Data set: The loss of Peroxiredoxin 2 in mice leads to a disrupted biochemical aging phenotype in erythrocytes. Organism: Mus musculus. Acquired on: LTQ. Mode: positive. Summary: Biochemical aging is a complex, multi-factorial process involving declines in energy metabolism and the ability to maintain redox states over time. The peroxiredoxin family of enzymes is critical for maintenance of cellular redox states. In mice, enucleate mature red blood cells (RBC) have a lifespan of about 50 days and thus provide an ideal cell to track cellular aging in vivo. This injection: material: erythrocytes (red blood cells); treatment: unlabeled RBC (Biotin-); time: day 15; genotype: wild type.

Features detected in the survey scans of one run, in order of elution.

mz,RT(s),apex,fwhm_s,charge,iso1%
278.3,125,1.1e4,14,-,-
255.1,126,1.9e4,3,-,-
229.0,126,1.4e4,4,-,-
134.2,127,1.3e4,17,-,-
392.1,127,9.1e3,4,-,-
259.1,127,6.4e3,7,-,-
279.9,127,3.8e4,4,-,-
411.4,127,1.5e4,9,-,-
216.2,128,1.4e4,16,-,-
385.1,128,6.7e3,3,-,-
193.2,128,1.3e4,21,-,-
402.3,128,7.7e3,2,1,29
284.1,128,1.1e4,3,-,-
289.1,128,7.9e3,3,-,-
338.8,128,7.8e3,4,-,-
410.4,129,8.6e3,7,-,-
339.1,129,6.7e3,3,-,-
394.5,129,3.6e4,5,-,-
146.1,130,2.0e4,3,-,-
129.1,131,5.1e4,3,-,-
300.2,132,1.3e4,2,-,-
301.1,132,8.0e3,2,-,-
315.1,132,9.4e3,3,-,-
604.0,133,2.9e4,2,1,32
318.1,133,1.0e4,2,-,-
310.1,133,1.0e4,2,-,-
343.9,133,9.6e3,2,-,-
519.2,133,8.9e3,2,1,42
453.8,133,7.6e3,2,-,-
320.1,133,7.5e3,2,-,-
603.5,133,2.6e4,2,-,-
417.3,133,2.4e4,2,-,-
312.1,133,1.1e4,2,-,-
836.8,133,1.1e4,2,-,-
342.0,133,7.6e3,2,-,-
518.9,133,7.5e3,4,1,50
681.2,133,7.2e3,2,-,-
686.8,133,6.7e3,2,-,-
232.2,134,3.0e4,3,-,-
311.2,134,9.6e3,2,-,-
309.1,134,7.8e3,3,-,-
208.2,134,4.6e4,3,-,-
304.1,134,1.0e4,5,-,-
180.2,135,4.3e4,25,-,-
117.2,135,1.5e4,4,-,-
237.1,135,7.1e3,38,-,-
256.1,136,6.3e4,3,1,20
317.2,136,1.1e4,3,-,-
261.1,136,9.7e3,5,-,-
154.1,136,9.3e3,18,-,-
254.1,136,7.9e3,3,-,-
316.2,136,6.5e4,2,1,19
275.1,136,6.3e4,2,1,18
253.1,136,1.4e4,3,-,-
255.2,136,1.2e4,5,-,-
164.0,136,4.1e4,45,-,-
284.1,136,3.0e4,2,-,-
239.2,136,1.8e4,14,-,-
289.1,136,1.4e4,2,-,-
236.1,137,9.7e3,3,-,-
142.2,137,7.2e3,46,-,-
231.0,137,1.3e4,24,-,-
410.1,137,8.7e3,13,-,-
122.2,137,7.9e3,24,-,-
273.1,137,7.0e3,24,-,-
244.1,138,1.9e4,2,-,-
412.1,138,1.3e4,3,1,25
245.1,139,2.1e4,5,-,-
410.9,139,1.2e4,6,-,-
165.0,139,2.7e4,24,-,-
300.2,139,2.6e4,2,-,-
183.1,139,1.6e4,24,-,-
247.1,139,8.7e3,6,-,-
121.1,140,3.3e4,22,-,-
445.0,140,2.1e4,2,-,-
246.1,140,2.1e4,3,-,-
144.2,140,1.1e4,24,-,-
418.5,140,1.0e4,2,-,-
599.3,140,6.6e3,3,1,35
409.1,143,6.7e3,4,-,-
224.0,143,1.9e4,23,-,-
260.0,143,1.6e4,11,-,-
328.1,143,8.6e3,3,-,-
445.1,144,6.2e4,2,1,21
533.0,144,7.8e3,3,-,-
267.1,146,8.2e3,22,-,-
287.1,146,9.4e3,13,-,-
468.0,147,6.2e4,2,1,21
473.1,147,7.5e3,2,1,36
409.5,147,9.1e3,4,-,-
233.2,148,1.7e4,13,-,-
411.8,148,1.7e4,7,-,-
161.0,148,1.6e4,24,-,-
416.2,148,1.5e4,3,-,-
410.4,148,1.1e4,3,-,-
383.2,148,6.7e3,12,-,-
261.1,149,1.8e4,2,-,-
259.1,149,1.1e4,3,-,-
300.1,149,4.4e4,3,-,-
301.0,149,1.5e4,2,-,-
